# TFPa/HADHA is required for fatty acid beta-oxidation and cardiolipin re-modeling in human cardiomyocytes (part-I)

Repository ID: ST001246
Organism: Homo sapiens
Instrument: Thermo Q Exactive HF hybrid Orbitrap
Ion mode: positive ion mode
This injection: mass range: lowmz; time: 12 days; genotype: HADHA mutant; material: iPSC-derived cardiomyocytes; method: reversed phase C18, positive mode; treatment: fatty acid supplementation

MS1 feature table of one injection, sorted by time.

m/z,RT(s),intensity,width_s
214.1014,9,6.0e5,11
124.0869,10,4.4e5,6
156.1131,14,7.3e5,9
124.0869,14,3.7e5,4
198.1765,15,2.3e5,14
214.0737,20,2.3e5,9
214.0799,21,5.8e5,12
141.0003,22,1.8e6,22
156.1131,22,8.7e5,4
132.0766,23,1.8e6,3
214.1017,23,4.7e5,7
130.0498,23,4.4e5,4
132.0655,23,4.4e5,3
137.0457,23,2.1e6,2
258.1099,23,1.7e6,2
159.0273,23,7.4e5,3
184.0942,23,1.4e6,2
185.1146,23,6.4e5,3
162.1060,23,5.4e5,2
280.0919,23,4.9e5,2
296.0656,23,4.7e5,2
182.0811,23,4.6e5,2
157.1698,23,3.5e5,2
158.9640,23,3.5e5,1
248.1488,23,3.1e5,2
216.9224,23,3.0e5,3
140.0681,23,3.0e5,3
160.0345,23,2.4e5,2
232.8963,23,2.3e5,2
162.1024,23,2.0e5,2
200.0682,24,1.8e6,2
226.9512,24,1.3e6,2
242.9253,24,9.6e5,2
229.1545,24,7.1e5,2
252.0453,24,7.0e5,3
162.1044,24,6.2e5,2
262.1647,24,5.6e5,2
162.1203,24,4.9e5,2
265.1116,24,4.9e5,2
150.0582,24,4.1e5,2
162.1188,24,3.9e5,2
146.0923,24,3.9e5,2
201.0886,24,3.1e5,2
258.8994,24,2.8e5,2
176.0657,24,2.8e5,2
241.1544,24,2.6e5,2
378.8997,24,2.4e5,2
446.8874,24,2.4e5,2
185.1647,24,2.3e5,2
189.1344,24,2.1e5,2
310.9124,24,1.9e5,2
137.0458,24,2.2e6,2
166.0862,24,1.7e6,3
244.1542,24,1.5e6,2
175.0016,24,1.3e6,3
284.1257,24,6.2e5,2
268.1516,24,6.1e5,2
167.0927,24,5.5e5,2
239.1753,24,4.8e5,2
175.1188,24,4.6e5,5
217.1046,24,4.2e5,2
233.0784,24,4.0e5,2
205.0971,24,3.6e5,3
275.1419,24,2.9e5,3
177.1345,24,2.3e5,2
123.0552,25,1.8e6,1
195.1227,25,1.7e6,2
189.0522,25,1.3e6,2
173.0783,25,1.3e6,2
151.0964,25,1.1e6,2
152.0705,25,1.0e6,2
156.0419,25,4.7e5,3
168.1229,25,4.1e5,2
239.1486,25,2.6e5,4
196.0970,25,2.6e5,2
253.1907,25,2.2e5,2
124.0869,25,4.0e5,7
151.0352,25,1.9e5,4
166.1225,26,1.6e6,2
200.0736,26,7.3e5,3
257.0683,26,2.7e5,2
260.1854,26,2.7e6,2
157.0833,26,4.9e5,2
144.1746,26,4.4e5,3
188.1279,26,4.2e5,2
210.0891,26,4.1e5,2
223.1539,26,4.1e5,2
219.1125,26,3.3e5,2
158.1174,26,2.6e5,2
184.1331,26,2.6e5,2
304.2113,26,2.5e5,3
210.1098,26,2.4e5,2
202.0859,26,2.3e5,2
155.1541,26,2.2e5,2
209.1381,26,2.1e5,2
142.1226,26,2.1e5,2
203.1389,27,1.3e6,2
217.1544,27,6.4e5,2
214.1008,27,5.2e5,13
217.1908,27,5.2e5,2
155.1065,27,4.4e5,2
288.9930,27,3.9e5,2
193.1436,27,3.0e5,2
180.1020,27,2.7e5,2
233.1858,27,2.6e5,1
331.2048,27,2.5e5,2
447.3308,27,2.5e5,2
229.0317,27,2.5e5,2
183.1014,27,2.1e5,2
186.1487,27,1.3e6,2
198.1488,27,1.1e6,2
216.1592,27,5.6e5,2
261.2171,27,2.8e5,2
231.2065,27,2.5e5,2
208.1308,27,2.4e5,2
237.1699,27,2.4e5,2
238.1414,27,2.3e5,2
242.1750,27,1.8e5,2
332.2429,28,6.4e5,2
148.0603,28,3.8e5,9
221.1646,28,3.1e5,2
202.1437,28,2.6e5,3
231.1703,28,2.5e5,2
192.0243,28,2.1e5,9
212.1646,28,1.9e6,2
230.1750,28,1.4e6,2
251.1852,28,6.7e5,2
275.2328,28,6.6e5,2
386.1895,28,6.3e5,2
252.1568,28,5.7e5,2
309.2534,28,5.7e5,2
352.2457,28,4.4e5,3
200.1644,29,1.1e6,2
144.9821,29,4.6e5,98
217.1068,29,3.5e5,3
222.1462,29,2.7e5,2
233.0783,29,2.7e5,2
245.2223,29,2.7e5,2
209.2011,29,2.2e5,2
216.1955,29,7.5e5,2
306.1909,29,4.9e5,2
311.1463,29,4.2e5,2
334.2222,29,3.2e5,2
350.2300,29,2.6e5,6
328.2480,29,2.5e5,2
227.1639,29,2.5e5,2
149.0597,29,2.4e5,2
366.2249,29,2.3e5,2
146.9803,29,2.2e5,70
238.1779,29,1.9e5,2
224.1855,29,2.4e6,2
252.2167,29,2.0e6,2
229.1409,29,5.9e5,2
131.1066,29,5.5e5,2
288.2279,29,3.9e5,2
282.1465,29,3.5e5,2
331.2952,29,2.8e5,2
314.2324,29,2.8e5,2
180.1746,29,2.3e5,1
183.0915,29,2.0e5,2
293.2584,29,1.9e5,2
306.2060,30,4.4e5,2
358.2585,30,3.3e5,2
384.2742,30,2.7e5,4
326.2324,30,2.7e5,4
259.2378,30,2.3e5,3
171.1491,30,1.9e6,2
214.1793,30,9.7e5,3
236.1618,30,2.6e5,2
149.0233,31,2.6e6,4
360.2742,32,1.4e6,2
373.3056,32,2.1e5,3
224.2006,32,5.3e5,3
264.1933,32,1.9e5,2
228.1957,33,2.6e6,3
250.1776,33,7.0e5,3
273.2535,33,6.6e5,3
435.1669,33,2.8e5,2
292.0726,33,2.0e5,2
277.2637,33,8.9e5,2
290.0744,33,4.6e5,2
203.1211,33,3.2e5,2
292.1752,33,3.0e5,3
214.0738,33,2.6e5,9
283.1804,33,2.3e5,4
261.1098,33,2.2e5,2
257.1681,33,1.9e5,2
308.2216,34,7.1e5,5
340.2480,34,5.2e5,3
359.3266,34,4.8e5,4
240.1958,34,3.3e5,4
353.2797,34,2.7e5,4
375.3216,34,2.4e5,6
330.2038,34,1.9e5,3
296.2582,34,1.3e6,4
278.2477,34,5.5e5,3
345.2034,34,5.1e5,3
342.2638,35,2.3e6,2
404.2065,35,1.2e6,2
432.2377,35,1.1e6,2
